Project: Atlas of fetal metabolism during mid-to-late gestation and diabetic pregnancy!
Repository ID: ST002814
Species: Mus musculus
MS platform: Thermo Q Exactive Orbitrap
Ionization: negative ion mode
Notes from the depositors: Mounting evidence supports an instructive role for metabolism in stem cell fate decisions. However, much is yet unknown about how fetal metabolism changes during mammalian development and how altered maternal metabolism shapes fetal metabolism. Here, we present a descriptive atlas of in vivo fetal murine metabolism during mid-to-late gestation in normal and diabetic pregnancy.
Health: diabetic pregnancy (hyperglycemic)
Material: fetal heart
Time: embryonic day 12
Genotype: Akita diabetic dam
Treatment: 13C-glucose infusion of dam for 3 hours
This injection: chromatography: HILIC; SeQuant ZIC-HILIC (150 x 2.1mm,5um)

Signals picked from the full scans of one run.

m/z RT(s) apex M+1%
118.950 1239 2.5e4 -
300.916 1239 2.2e4 -
260.923 1239 1.4e4 -
183.028 1242 5.3e4 -
234.956 1242 1.6e4 -
366.887 1242 9.1e3 -
271.907 1242 8.9e3 -
226.107 1242 8.5e3 -
247.930 1242 8.3e3 -
200.956 1246 1.2e5 -
158.943 1246 3.7e4 -
166.060 1246 1.2e4 -
227.915 1246 8.7e3 -
182.981 1246 8.2e3 -
244.946 1253 8.2e3 -
120.971 1256 1.5e5 -
182.955 1256 5.7e4 -
160.963 1256 3.1e4 -
306.896 1256 2.4e4 -
206.936 1256 1.4e4 -
294.911 1259 2.5e4 -
166.060 1259 1.4e4 -
212.949 1259 1.4e4 -
96.959 1259 1.3e4 -
166.031 1259 1.1e4 -
234.944 1263 4.4e4 -
300.904 1263 2.8e4 -
184.966 1266 1.2e5 -
176.941 1266 2.5e4 -
78.958 1266 2.4e4 -
184.934 1266 2.3e4 -
366.875 1266 1.0e4 -
166.110 1266 8.2e3 -
182.899 1273 2.8e4 -
352.893 1273 1.1e4 -
182.938 1277 6.4e4 -
178.974 1277 3.5e4 -
190.942 1277 1.0e4 -
342.871 1277 8.6e3 -
184.989 1280 1.8e4 -
166.060 1280 1.4e4 -
181.957 1280 1.1e4 -
388.028 1280 1.1e4 -
336.866 1280 9.0e3 -
258.947 1284 1.9e4 -
154.971 1287 3.7e4 -
258.891 1287 1.4e4 -
75.993 1287 9.3e3 -
182.935 1291 6.5e4 -
234.932 1291 2.5e4 -
184.951 1291 1.8e4 -
182.944 1291 1.6e4 -
196.940 1291 1.3e4 -
224.947 1291 9.2e3 -
182.926 1291 8.8e3 -
166.047 1291 8.2e3 -
168.960 1294 6.2e4 -
152.982 1294 3.0e4 -
133.017 1294 1.2e4 -
166.078 1294 1.1e4 -
298.939 1294 1.1e4 -
173.969 1294 1.0e4 -
254.931 1297 1.9e4 -
182.998 1297 1.7e4 -
184.931 1301 2.2e4 -
156.947 1301 1.5e4 -
166.029 1301 1.4e4 -
247.911 1301 1.2e4 -
198.948 1301 1.1e4 -
207.049 1301 8.1e3 -
134.984 1304 9.8e4 -
74.992 1304 5.2e4 -
243.980 1304 3.2e4 -
231.914 1304 1.2e4 -
184.892 1304 1.1e4 -
134.960 1308 4.8e4 -
154.958 1311 3.7e4 -
172.097 1311 9.6e3 -
87.019 1311 9.4e3 -
182.983 1311 8.9e3 -
274.918 1311 8.6e3 -
154.943 1311 8.5e3 -
178.914 1311 8.1e3 -
192.918 1315 1.9e4 -
268.919 1315 1.2e4 -
208.952 1318 1.9e4 -
274.925 1318 9.4e3 -
306.080 1318 9.3e3 -
252.943 1322 1.6e4 -
296.881 1325 2.3e4 -
354.041 1325 2.0e4 -
166.076 1325 1.5e4 -
294.923 1325 1.1e4 -
194.951 1328 1.1e5 -
182.937 1328 6.2e4 -
194.963 1328 2.4e4 -
192.975 1328 2.3e4 -
158.975 1328 2.0e4 -
184.935 1328 1.9e4 -
232.949 1328 1.6e4 -
152.925 1328 1.5e4 -
138.981 1328 1.3e4 -
255.918 1328 1.1e4 -
76.990 1328 9.4e3 -
328.887 1328 8.8e3 -
172.969 1332 1.5e5 -
251.946 1332 1.3e4 -
245.977 1332 1.2e4 -
212.974 1332 9.2e3 -
288.069 1335 3.3e4 -
183.030 1338 3.7e4 -
292.915 1338 9.7e3 -
176.935 1342 6.1e4 -
190.918 1345 2.3e4 -
188.953 1345 1.9e4 -
166.060 1345 1.7e4 -
132.983 1345 1.5e4 -
114.950 1349 5.0e4 -
238.948 1349 1.0e4 -
214.933 1356 1.8e4 -
172.975 1356 1.2e4 -
182.981 1356 9.1e3 -
156.942 1359 2.3e5 -
222.914 1359 1.4e5 -
140.964 1359 1.1e5 14
180.957 1359 8.5e4 -
246.929 1359 5.7e4 13
305.993 1359 3.9e4 -
262.907 1359 3.7e4 -
268.070 1359 3.6e4 -
280.905 1359 3.3e4 -
148.960 1359 3.1e4 -
256.890 1359 3.0e4 -
123.945 1359 2.6e4 -
290.016 1359 2.0e4 -
284.048 1359 1.9e4 -
240.021 1359 1.7e4 -
371.964 1359 1.6e4 -
346.876 1359 1.6e4 -
165.942 1359 1.5e4 -
198.916 1359 1.4e4 -
266.037 1359 1.4e4 -
350.019 1359 1.3e4 -
112.934 1359 1.1e4 -
189.957 1359 1.1e4 -
164.938 1359 1.0e4 -
264.036 1359 8.9e3 -
106.040 1362 1.5e5 -
109.039 1362 1.0e5 -
83.024 1362 7.7e4 -
136.050 1362 6.1e4 -
125.034 1362 4.7e4 -
122.034 1362 4.5e4 -
148.050 1362 4.0e4 -
328.878 1362 3.8e4 -
134.034 1362 3.6e4 -
121.039 1362 3.5e4 -
132.055 1362 3.5e4 -
107.024 1362 3.0e4 -
113.034 1362 2.9e4 -
166.060 1362 2.7e4 -
127.050 1362 2.6e4 -
163.061 1362 2.5e4 -
110.034 1362 2.5e4 -
108.019 1362 2.3e4 -
97.039 1362 2.3e4 -
140.045 1362 2.3e4 -
114.018 1362 2.2e4 -
99.019 1362 2.2e4 -
175.061 1362 2.2e4 -
91.029 1362 2.2e4 -
164.045 1362 2.1e4 -
124.050 1362 2.1e4 -
152.045 1362 2.0e4 -
150.066 1362 2.0e4 -
288.886 1362 1.9e4 -
92.024 1362 1.9e4 -
105.044 1362 1.8e4 -
82.028 1362 1.8e4 -
95.024 1362 1.8e4 -
120.055 1362 1.8e4 -
123.019 1362 1.7e4 -
411.957 1362 1.7e4 -
138.066 1362 1.6e4 -
138.029 1362 1.6e4 -
162.066 1362 1.6e4 -
415.990 1362 1.4e4 -
272.921 1362 1.4e4 -
118.040 1362 1.4e4 -
139.050 1362 1.4e4 -
141.029 1362 1.3e4 -
149.045 1362 1.3e4 -
189.077 1362 1.3e4 -
111.055 1362 1.2e4 -
191.056 1362 1.1e4 -
150.029 1362 1.1e4 -
179.055 1362 1.1e4 -
330.008 1362 1.0e4 -
112.003 1362 1.0e4 -
440.005 1362 8.9e3 -
